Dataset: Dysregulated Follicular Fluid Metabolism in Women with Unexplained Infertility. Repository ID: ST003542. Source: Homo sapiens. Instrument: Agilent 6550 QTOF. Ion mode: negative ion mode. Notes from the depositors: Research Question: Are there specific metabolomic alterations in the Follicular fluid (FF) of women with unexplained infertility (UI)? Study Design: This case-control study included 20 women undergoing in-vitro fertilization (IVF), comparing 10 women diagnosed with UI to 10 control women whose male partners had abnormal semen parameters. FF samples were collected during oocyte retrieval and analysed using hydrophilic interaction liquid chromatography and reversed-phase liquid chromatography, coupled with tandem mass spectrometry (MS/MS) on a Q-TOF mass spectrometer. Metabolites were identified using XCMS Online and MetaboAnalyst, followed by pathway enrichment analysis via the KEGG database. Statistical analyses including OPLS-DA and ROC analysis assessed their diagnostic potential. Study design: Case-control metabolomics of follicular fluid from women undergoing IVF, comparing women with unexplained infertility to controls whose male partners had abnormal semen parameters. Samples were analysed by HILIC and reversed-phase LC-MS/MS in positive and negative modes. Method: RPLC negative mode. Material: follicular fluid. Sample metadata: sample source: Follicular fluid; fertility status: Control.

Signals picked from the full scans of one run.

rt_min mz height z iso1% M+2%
3.93 215.0281 3.9e2 - - -
3.95 362.0423 3.3e2 - - -
3.96 132.8811 1.1e3 - - -
3.98 224.9949 3.8e2 - - -
4.01 330.9157 8.7e2 - - -
4.01 260.7814 3.2e2 - - -
4.03 298.9908 4.7e2 - - -
4.06 346.8883 5.6e2 - - -
4.06 232.9199 5.0e2 - - -
4.06 165.8340 4.6e2 - - -
4.06 245.0460 4.0e2 - - -
4.06 220.9813 3.7e2 - - -
4.08 340.9882 3.3e2 - - -
4.10 141.8665 6.6e2 - - -
4.10 173.8360 6.4e2 - - -
4.10 208.9038 5.7e2 - - -
4.10 198.9561 5.0e2 - - -
4.10 185.1154 4.9e2 - - -
4.10 213.0189 4.2e2 - - -
4.10 117.9266 3.5e2 - - -
4.10 192.8791 2.6e2 - - -
4.13 159.8431 7.8e2 - - -
4.13 192.9875 5.6e2 - - -
4.13 218.9893 3.5e2 - - -
4.13 264.9882 3.2e2 - - -
4.15 162.0165 5.9e2 - - -
4.15 143.8855 4.9e2 - - -
4.15 262.7815 4.7e2 - - -
4.15 264.7781 4.0e2 - - -
4.15 180.9880 3.9e2 - - -
4.15 218.9857 3.8e2 - - -
4.16 200.8008 1.3e3 - - -
4.16 152.8805 7.5e2 - - -
4.16 208.9010 6.5e2 - - -
4.16 266.9863 5.0e2 - - -
4.16 154.9457 4.1e2 - - -
4.16 384.9883 4.1e2 - - -
4.20 175.8360 6.8e2 - - -
4.20 200.1224 6.6e2 - - -
4.20 192.9300 4.8e2 - - -
4.20 192.8841 4.7e2 - - -
4.20 250.9913 3.5e2 - - -
4.22 245.0892 9.3e2 - - -
4.22 406.8961 7.9e2 - - -
4.22 254.9843 6.9e2 - - -
4.22 177.8360 5.7e2 - - -
4.22 318.9861 5.1e2 - - -
4.22 210.8949 4.6e2 - - -
4.22 278.9802 3.0e2 - - -
4.23 176.8323 1.9e3 - - -
4.23 156.9531 7.5e2 - - -
4.23 158.9173 6.4e2 - - -
4.23 245.0853 5.8e2 - - -
4.23 143.8641 5.6e2 - - -
4.23 318.1210 4.3e2 - - -
4.25 165.8302 4.2e2 - - -
4.29 177.8406 6.5e2 - - -
4.29 170.8448 6.4e2 - - -
4.29 138.9173 5.4e2 - - -
4.29 314.8787 2.5e2 - - -
4.30 213.1198 9.8e2 - - -
4.30 255.1117 5.4e2 - - -
4.30 266.7950 3.5e2 - - -
4.32 168.8322 7.5e2 - - -
4.32 158.8909 6.5e2 - - -
4.32 195.0993 5.4e2 - - -
4.32 314.9809 4.1e2 - - -
4.32 308.9895 3.9e2 - - -
4.32 270.9097 3.7e2 - - -
4.34 330.9176 9.2e2 - - -
4.34 386.1660 4.7e2 - - -
4.34 258.9188 3.4e2 - - -
4.35 193.0860 3.8e2 - - -
4.35 286.9870 3.4e2 - - -
4.39 150.8591 6.8e2 - - -
4.39 230.9806 4.0e2 - - -
4.42 196.8067 2.1e3 - - -
4.42 280.9799 6.7e2 - - -
4.42 433.0058 4.2e2 - - -
4.42 178.8299 3.8e2 - - -
4.42 281.0596 3.2e2 - - -
4.44 262.7770 4.8e2 - - -
4.44 298.9855 4.6e2 - - -
4.44 130.9902 2.9e2 - - -
4.46 158.8925 6.5e2 - - -
4.46 229.0503 6.3e2 - - -
4.46 204.9868 6.2e2 - - -
4.46 254.9800 5.1e2 - - -
4.46 110.9043 4.6e2 - - -
4.46 162.9980 3.8e2 - - -
4.46 202.8008 3.8e2 - - -
4.46 232.9836 3.7e2 - - -
4.46 284.0646 3.2e2 - - -
4.47 207.8331 7.4e2 - - -
4.47 456.0696 4.4e2 - - -
4.47 202.7979 3.2e2 - - -
4.49 352.0474 1.0e3 - - -
4.49 198.9517 6.8e2 - - -
4.49 129.8889 5.0e2 - - -
4.49 286.9815 3.9e2 - - -
